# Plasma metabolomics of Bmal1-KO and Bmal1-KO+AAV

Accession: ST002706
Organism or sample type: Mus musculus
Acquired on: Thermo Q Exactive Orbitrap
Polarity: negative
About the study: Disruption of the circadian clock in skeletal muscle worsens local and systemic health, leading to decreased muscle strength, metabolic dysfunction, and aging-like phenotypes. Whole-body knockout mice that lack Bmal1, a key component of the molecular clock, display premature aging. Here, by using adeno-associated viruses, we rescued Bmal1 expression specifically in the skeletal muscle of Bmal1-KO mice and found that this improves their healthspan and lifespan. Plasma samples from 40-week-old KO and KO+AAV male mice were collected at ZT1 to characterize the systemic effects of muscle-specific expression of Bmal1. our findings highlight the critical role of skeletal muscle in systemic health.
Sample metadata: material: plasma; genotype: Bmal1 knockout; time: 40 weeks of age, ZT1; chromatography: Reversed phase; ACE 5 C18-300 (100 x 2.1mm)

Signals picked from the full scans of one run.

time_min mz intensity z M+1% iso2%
7.75 222.077 2.8e6 1 12 -
7.75 188.093 8.3e6 1 9 1
7.75 274.088 4.8e6 1 17 2
7.75 261.007 3.4e6 1 9 3
7.75 286.002 3.2e6 1 11 4
7.75 248.096 1.2e6 1 10 9
7.76 435.191 3.0e6 1 33 7
7.76 206.101 1.1e8 1 15 1
7.76 413.209 6.8e6 1 34 7
7.76 433.176 1.7e6 1 20 -
7.76 116.050 1.5e6 - - -
7.76 205.095 1.4e6 - - -
7.76 358.186 1.0e6 1 24 -
7.77 203.083 1.2e8 1 12 1
7.77 410.191 1.4e7 1 27 -
7.77 432.172 5.8e6 - - -
7.77 407.172 7.8e6 1 24 6
7.77 429.154 3.5e6 1 24 7
7.77 224.056 2.3e6 1 13 -
7.78 230.103 5.6e6 1 12 1
7.78 271.070 5.5e6 1 14 -
7.79 231.992 1.6e6 1 9 5
7.81 215.032 9.9e5 - - -
7.85 188.035 2.3e6 1 11 1
7.90 169.014 1.0e6 1 9 -
7.90 408.090 1.2e6 1 17 9
7.91 293.114 1.8e6 1 15 2
7.94 174.956 1.2e6 - - -
7.98 131.071 6.3e6 1 6 -
8.02 159.066 3.9e6 1 7 1
8.03 336.072 1.0e6 1 18 3
8.03 261.007 1.2e6 1 10 4
8.08 230.996 1.2e6 1 10 4
8.08 259.072 1.0e6 1 16 -
8.08 262.091 9.6e5 1 15 2
8.09 246.038 6.6e6 1 10 1
8.09 206.045 2.2e6 - - -
8.10 379.090 1.5e7 1 20 3
8.10 308.098 1.7e6 - - -
8.11 178.051 4.9e8 1 10 1
8.11 357.109 2.8e7 1 21 3
8.11 134.061 8.4e6 1 9 -
8.11 275.023 1.0e6 1 18 -
8.12 400.197 9.8e5 1 22 -
8.14 423.066 1.0e6 1 19 10
8.15 222.026 2.2e7 1 7 8
8.15 92.983 1.1e6 1 2 9
8.15 170.082 9.5e5 1 8 -
8.16 290.013 1.7e6 1 9 8
8.17 131.071 3.7e6 1 6 1
8.20 245.012 1.5e7 1 10 4
8.20 266.994 1.5e6 1 10 4
8.21 308.077 2.2e6 1 15 2
8.23 172.098 1.9e6 1 9 1
8.24 215.001 1.1e6 1 9 4
8.25 212.002 6.3e7 1 9 4
8.25 279.989 2.6e6 1 10 -
8.25 446.993 1.4e6 1 19 10
8.26 262.091 3.2e6 1 16 2
8.26 259.072 3.9e6 1 14 1
8.26 218.101 1.8e6 1 15 1
8.27 215.082 2.4e6 1 13 -
8.28 258.991 1.4e6 1 10 4
8.31 273.007 1.1e6 1 11 4
8.33 201.113 3.7e6 1 11 1
8.35 297.061 4.5e6 1 15 3
8.35 441.012 2.1e6 1 15 95
8.35 165.019 1.7e6 1 9 -
8.35 121.029 1.2e6 1 7 -
8.35 175.025 9.7e5 1 7 2
8.41 172.098 1.4e7 1 9 1
8.41 240.085 1.3e6 1 10 1
8.45 192.066 1.4e7 1 11 1
8.45 260.054 1.5e6 1 12 2
8.46 204.070 1.2e6 1 9 4
8.46 181.054 2.0e6 1 6 5
8.47 182.082 4.0e6 1 10 -
8.49 184.098 1.0e7 1 10 1
8.49 252.085 9.4e5 1 10 2
8.49 216.030 2.0e6 1 12 1
8.51 202.108 1.8e6 1 10 1
8.53 163.040 2.0e6 1 10 1
8.55 171.066 1.1e6 1 9 -
8.55 203.002 3.1e6 1 8 4
8.55 159.066 1.2e6 1 8 -
8.56 172.098 8.0e6 1 9 1
8.60 202.108 2.4e6 1 10 1
8.62 190.051 2.7e6 1 11 1
8.68 240.085 2.6e6 1 9 1
8.68 172.098 4.1e7 1 9 1
8.68 232.082 7.3e7 1 10 1
8.68 158.009 1.4e7 1 5 1
8.69 115.003 9.8e5 1 5 -
8.69 300.070 3.0e6 1 12 2
8.70 187.007 1.0e7 1 8 4
8.70 283.082 9.8e5 1 14 -
8.71 181.054 1.4e6 1 7 5
8.73 173.082 4.7e6 1 8 1
8.73 151.040 1.9e6 1 9 1
8.74 121.029 2.6e6 1 8 -
